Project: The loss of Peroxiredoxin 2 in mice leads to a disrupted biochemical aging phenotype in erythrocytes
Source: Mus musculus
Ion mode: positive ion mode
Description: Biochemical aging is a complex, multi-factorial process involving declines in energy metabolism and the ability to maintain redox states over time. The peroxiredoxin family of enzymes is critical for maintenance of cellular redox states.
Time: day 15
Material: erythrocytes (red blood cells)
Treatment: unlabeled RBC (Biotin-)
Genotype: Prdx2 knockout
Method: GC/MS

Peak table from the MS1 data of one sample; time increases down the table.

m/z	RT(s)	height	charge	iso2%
115.0	252	2.7e5	-	-
85.4	252	1.4e5	-	-
131.1	252	1.1e5	-	-
58.1	253	1.4e5	-	-
57.1	253	1.1e5	-	-
173.3	253	8.7e4	-	-
56.1	253	7.7e4	-	-
70.0	253	1.1e5	-	-
265.2	253	6.1e4	-	-
171.9	254	7.2e4	-	-
266.7	254	6.5e4	-	-
119.8	254	9.0e4	-	-
133.1	254	8.4e4	-	-
84.0	254	7.0e4	-	-
96.1	255	9.1e4	-	-
116.7	256	6.1e4	-	-
57.1	257	1.9e5	-	-
84.0	257	8.2e4	-	-
71.1	257	7.9e4	-	-
120.0	258	1.5e5	-	-
205.7	258	7.8e4	-	-
208.1	258	2.4e5	-	-
295.1	258	1.0e5	1	19
267.1	259	7.8e4	-	-
98.1	259	1.2e5	-	-
86.3	259	6.3e4	-	-
156.2	259	9.9e4	-	-
171.1	259	6.5e4	-	-
99.2	259	6.4e4	-	-
70.1	260	2.7e5	-	-
146.6	260	2.6e5	-	-
172.2	260	7.5e4	-	-
128.0	260	6.3e4	-	-
173.0	260	2.1e5	-	-
86.1	260	1.4e5	-	-
286.3	260	7.1e4	1	-
151.2	261	1.4e5	-	-
64.9	261	7.0e4	-	-
57.1	261	2.8e5	-	-
103.0	261	2.6e5	-	-
102.1	261	2.2e5	-	-
89.0	261	2.1e5	-	-
60.1	261	1.9e5	-	-
51.0	261	1.2e5	-	-
114.2	261	9.7e4	-	-
170.0	261	9.6e4	-	-
94.1	261	9.5e4	-	-
282.2	261	7.5e4	-	-
113.3	261	7.0e4	-	-
143.1	261	6.6e4	-	-
54.3	261	6.3e4	-	-
128.8	261	2.2e5	-	-
56.1	261	1.9e5	-	-
203.1	261	1.7e5	1	-
217.8	261	1.5e5	-	-
104.9	261	1.2e5	-	-
99.2	261	8.9e4	-	-
53.0	261	8.3e4	-	-
84.1	261	6.9e4	-	-
65.4	262	2.4e5	-	-
187.6	262	1.5e5	-	-
206.3	262	9.1e4	-	-
51.3	262	7.6e4	-	-
146.6	264	2.5e5	-	-
280.7	264	1.1e5	-	-
222.1	265	1.9e5	-	-
59.1	265	1.6e5	-	-
223.1	265	1.1e5	-	-
204.9	265	8.4e4	-	-
133.1	265	1.1e5	-	-
265.1	265	6.2e4	-	-
78.1	265	6.8e4	-	-
83.9	266	7.2e4	-	-
355.1	266	6.5e4	-	-
209.0	266	6.6e4	-	-
267.2	267	8.8e4	-	-
191.8	267	2.6e5	-	-
272.1	267	1.8e5	-	-
193.2	267	1.5e5	-	-
242.1	267	1.2e5	1	-
56.1	267	9.7e4	-	-
100.0	267	9.3e4	-	-
130.8	267	8.5e4	-	-
169.9	267	8.2e4	-	-
86.2	267	7.5e4	-	-
133.1	268	1.2e5	-	-
317.7	268	1.0e5	-	-
206.5	268	9.7e4	-	-
68.6	268	9.5e4	-	-
58.2	268	8.1e4	-	-
78.0	268	7.8e4	-	-
57.2	268	7.5e4	-	-
87.2	268	6.8e4	-	-
55.2	268	6.1e4	-	-
318.2	268	1.7e5	-	-
71.2	268	9.7e4	-	-
116.9	268	7.7e4	-	-
190.0	268	7.4e4	-	-
57.0	268	7.3e4	-	-
189.1	268	7.1e4	-	-
96.0	268	6.2e4	-	-
191.2	268	1.6e5	-	-
116.1	268	7.8e4	-	-
221.1	268	1.0e5	-	-
76.1	269	1.6e5	-	-
118.1	269	1.2e5	-	-
132.1	269	8.2e4	-	-
131.1	269	6.9e4	-	-
102.1	270	7.8e4	-	-
187.4	270	7.0e4	-	-
117.2	270	6.9e4	-	-
206.4	270	1.0e5	-	-
190.4	271	8.5e4	-	-
66.0	272	7.0e4	-	-
281.9	272	6.9e4	-	-
68.9	274	1.8e5	-	-
209.1	274	9.0e4	-	-
72.4	274	2.0e5	-	-
206.2	275	9.5e4	-	-
96.2	275	8.1e4	-	-
99.9	275	7.2e4	-	-
119.7	275	1.1e5	-	-
133.1	276	2.0e5	-	-
144.8	276	7.5e4	-	-
131.2	276	1.6e5	-	-
58.1	276	1.3e5	-	-
71.2	276	1.0e5	-	-
189.2	276	8.7e4	-	-
66.1	276	2.7e5	-	-
145.2	276	1.3e5	-	-
130.8	276	8.9e4	-	-
216.4	276	8.7e4	-	-
52.2	276	6.9e4	-	-
115.2	277	6.5e4	-	-
193.1	277	9.2e4	-	-
86.0	278	7.2e4	-	-
191.0	278	1.1e5	-	-
190.1	278	7.6e4	-	-
163.1	278	1.1e5	-	-
162.7	279	6.1e4	-	-
280.9	279	1.4e5	-	-
205.3	279	8.6e4	-	-
98.1	280	6.8e4	-	-
141.1	281	8.9e4	-	-
187.4	281	8.5e4	-	-
59.1	281	2.8e5	-	-
101.1	281	2.7e5	-	-
116.0	281	2.1e5	-	-
101.9	281	1.0e5	-	-
145.1	281	1.0e5	-	-
140.3	281	7.4e4	-	-
61.2	281	6.8e4	-	-
103.0	281	6.7e4	-	-
202.9	282	1.6e5	-	-
87.0	282	1.0e5	-	-
186.8	282	7.5e4	-	-
60.1	282	6.6e4	-	-
206.6	283	2.7e5	-	-
209.2	283	9.2e4	-	-
120.8	283	6.1e4	-	-
170.3	283	2.4e5	-	-
68.3	283	2.1e5	-	-
82.8	283	2.0e5	-	-
126.2	283	1.9e5	-	-
270.1	283	1.9e5	1	-
196.0	283	1.8e5	-	-
119.0	283	1.5e5	-	-
112.3	283	1.3e5	-	-
104.1	283	1.3e5	-	-
195.0	283	1.2e5	-	-
241.2	283	1.2e5	-	-
53.1	283	1.2e5	-	-
135.1	283	9.9e4	-	-
269.2	283	9.9e4	-	-
168.7	283	9.8e4	-	-
125.8	283	9.7e4	-	-
64.1	283	8.4e4	-	-
193.1	283	8.4e4	-	-
106.0	283	7.7e4	-	-
111.2	283	6.5e4	-	-
268.1	283	6.5e4	-	-
62.1	283	6.2e4	-	-
90.2	283	6.1e4	-	-
83.4	284	3.0e5	-	-
63.1	284	2.6e5	-	-
106.9	284	2.6e5	-	-
99.1	284	2.5e5	-	-
131.1	284	2.3e5	-	-
149.1	284	2.0e5	-	-
80.9	284	1.8e5	-	-
97.0	284	1.6e5	-	-
129.4	284	1.6e5	-	-
145.1	284	1.5e5	-	-
144.1	284	1.4e5	-	-
50.4	284	1.2e5	-	-
61.0	284	9.5e4	-	-
60.1	284	8.0e4	-	-
51.0	284	7.0e4	-	-
91.0	284	6.4e4	-	-
191.1	284	2.1e5	-	-
100.0	285	2.8e5	-	-
114.0	285	2.7e5	-	-
103.1	285	2.0e5	-	-
94.0	285	1.1e5	-	-
112.8	285	9.0e4	-	-
92.9	285	8.5e4	-	-
132.1	285	8.4e4	-	-
133.0	285	2.6e5	-	-
218.2	285	2.1e5	1	9
66.0	285	1.8e5	-	-
94.3	285	1.2e5	-	-
189.4	285	1.2e5	-	-
101.1	285	1.2e5	-	-
102.4	285	1.0e5	-	-
209.2	286	1.0e5	-	-
163.1	286	6.2e4	-	-
68.2	286	1.5e5	-	-
96.2	286	2.0e5	-	-
281.1	286	1.4e5	-	-
102.1	286	7.5e4	-	-
169.6	287	9.0e4	-	-
146.6	288	1.8e5	-	-
355.2	290	8.1e4	-	-
76.5	290	1.3e5	-	-
206.3	290	1.2e5	-	-
267.1	290	1.0e5	-	-
91.1	291	1.6e5	-	-
88.9	291	1.3e5	-	-
84.1	291	8.8e4	-	-
70.1	291	2.5e5	-	-
61.0	291	2.1e5	-	-
76.1	291	1.8e5	-	-
89.2	291	1.7e5	-	-
57.2	291	1.3e5	-	-
79.9	291	9.2e4	-	-
79.1	291	9.1e4	-	-
54.1	291	2.1e5	-	-
57.0	291	1.7e5	-	-
355.1	291	7.0e4	-	-
117.1	291	6.2e4	-	-
154.1	292	2.3e5	-	-
170.1	292	9.7e4	-	-
97.0	292	6.4e4	-	-
66.2	292	1.0e5	-	-
120.0	292	1.1e5	-	-
56.1	293	1.8e5	-	-
203.3	293	1.5e5	-	-
141.5	293	1.1e5	-	-
116.1	293	1.0e5	-	-
101.4	293	9.6e4	-	-
142.3	293	2.7e5	-	-
59.1	293	2.4e5	-	-
202.7	293	9.9e4	-	-
61.1	293	6.6e4	-	-
355.1	294	7.4e4	-	-
205.1	295	1.6e5	-	-
71.4	295	9.7e4	-	-
61.1	295	7.1e4	-	-
145.2	295	2.3e5	-	-
100.2	295	2.1e5	-	-
80.4	295	1.9e5	-	-
133.0	295	1.8e5	-	-
132.0	295	1.3e5	-	-
87.0	295	1.3e5	-	-
191.2	295	1.3e5	-	-
71.0	295	1.2e5	-	-
52.2	295	7.9e4	-	-
115.1	295	6.4e4	-	-
133.9	295	6.1e4	-	-
58.1	295	2.3e5	-	-
131.0	295	2.3e5	-	-
86.0	295	2.2e5	-	-
80.9	295	1.3e5	-	-
57.1	295	1.1e5	-	-
119.2	295	9.0e4	-	-
267.2	295	8.8e4	-	-
105.1	295	7.7e4	-	-
130.1	295	7.3e4	-	-
84.2	295	6.2e4	-	-
145.8	295	1.4e5	-	-
116.9	295	1.1e5	-	-
190.5	295	8.1e4	-	-
120.1	296	9.9e4	-	-
193.1	296	8.0e4	-	-
189.2	296	6.6e4	-	-
340.9	296	8.1e4	-	-
187.8	296	8.1e4	-	-
218.3	299	7.2e4	-	-
208.1	300	1.7e5	-	-
119.6	300	7.3e4	-	-
59.0	300	1.4e5	-	-
96.2	300	7.4e4	-	-
173.4	300	7.1e4	-	-
131.1	300	1.4e5	-	-
146.2	300	1.1e5	-	-
56.1	300	9.4e4	-	-
70.1	300	8.9e4	-	-
86.1	300	7.4e4	-	-
191.6	300	6.9e4	-	-
144.2	301	1.2e5	-	-
129.5	301	9.9e4	-	-
57.3	301	7.9e4	-	-
203.4	301	7.3e4	-	-
117.0	301	6.4e4	-	-
266.1	301	1.4e5	-	-
341.1	301	8.2e4	-	-
74.1	302	2.6e5	-	-
170.0	302	1.0e5	1	-
193.1	302	1.0e5	-	-
249.1	302	7.5e4	1	-
357.1	302	2.5e5	1	3
265.2	302	8.0e4	-	-
216.1	302	6.2e4	-	-
144.1	302	9.1e4	-	-
280.7	303	1.1e5	-	-
206.5	303	1.7e5	-	-
96.0	303	7.5e4	-	-
96.4	304	6.4e4	-	-
187.3	304	7.9e4	-	-
156.5	304	6.8e4	-	-
101.2	304	6.2e4	-	-
70.9	304	6.2e4	-	-
186.2	305	2.8e5	-	-
59.1	305	1.8e5	1	-
157.1	305	1.8e5	-	-
115.3	305	1.4e5	-	-
100.1	305	9.8e4	-	-
70.1	305	8.4e4	-	-
57.2	305	7.4e4	-	-
84.1	305	6.6e4	-	-
86.1	305	2.6e5	-	-
187.9	305	8.9e4	-	-
146.1	306	1.5e5	-	-
231.3	306	1.1e5	-	-
216.2	306	2.2e5	1	11
131.0	306	1.3e5	-	-
232.3	306	9.2e4	-	-
58.2	306	8.8e4	-	-
87.1	306	6.8e4	-	-
145.3	306	6.6e4	-	-
85.1	306	6.2e4	-	-
69.1	306	2.1e5	-	-
188.3	306	1.8e5	-	-
133.1	306	1.2e5	-	-
131.3	306	8.9e4	-	-
281.1	306	1.8e5	-	-
148.9	306	7.4e4	-	-
282.1	307	7.3e4	-	-
206.6	307	2.1e5	-	-
192.2	307	2.2e5	-	-
267.1	307	1.3e5	1	-
355.1	307	1.0e5	1	-
204.3	307	7.4e4	-	-
268.0	307	7.2e4	-	-
78.1	307	6.6e4	-	-
72.1	307	2.6e5	-	-
190.2	307	7.6e4	-	-
193.1	308	1.2e5	-	-
57.1	308	6.7e4	-	-
209.2	309	1.1e5	-	-
187.9	309	1.3e5	-	-
205.9	310	6.7e4	-	-
65.9	310	6.1e4	-	-
96.1	310	7.3e4	-	-
267.0	312	1.1e5	1	-
119.2	312	6.6e4	-	-
57.2	312	6.2e4	-	-
242.2	313	1.4e5	-	-
100.1	313	1.1e5	-	-
192.1	313	1.9e5	-	-
130.9	313	6.6e4	-	-
193.1	313	8.2e4	-	-
58.1	314	7.6e4	-	-
145.4	314	7.4e4	-	-
170.1	314	6.8e4	-	-
206.3	314	1.2e5	-	-
191.3	314	9.3e4	-	-
117.1	315	1.8e5	1	-
191.1	315	1.8e5	-	-
221.2	315	6.5e4	-	-
132.7	316	8.4e4	-	-
145.8	316	8.2e4	-	-
132.4	316	6.9e4	-	-
75.6	317	8.5e4	-	-
206.1	317	8.2e4	-	-
96.0	318	7.6e4	-	-
71.5	318	6.3e4	-	-
281.2	318	2.7e5	-	-
282.2	319	1.6e5	-	-
104.4	319	9.0e4	-	-
131.1	319	7.8e4	-	-
64.0	319	7.3e4	-	-
65.2	319	2.7e5	-	-
72.2	319	2.4e5	-	-
188.2	319	2.1e5	-	-
216.1	319	1.8e5	1	-
76.1	319	1.7e5	-	-
133.1	319	1.6e5	-	-
69.1	319	1.5e5	-	-
84.1	319	1.4e5	-	-
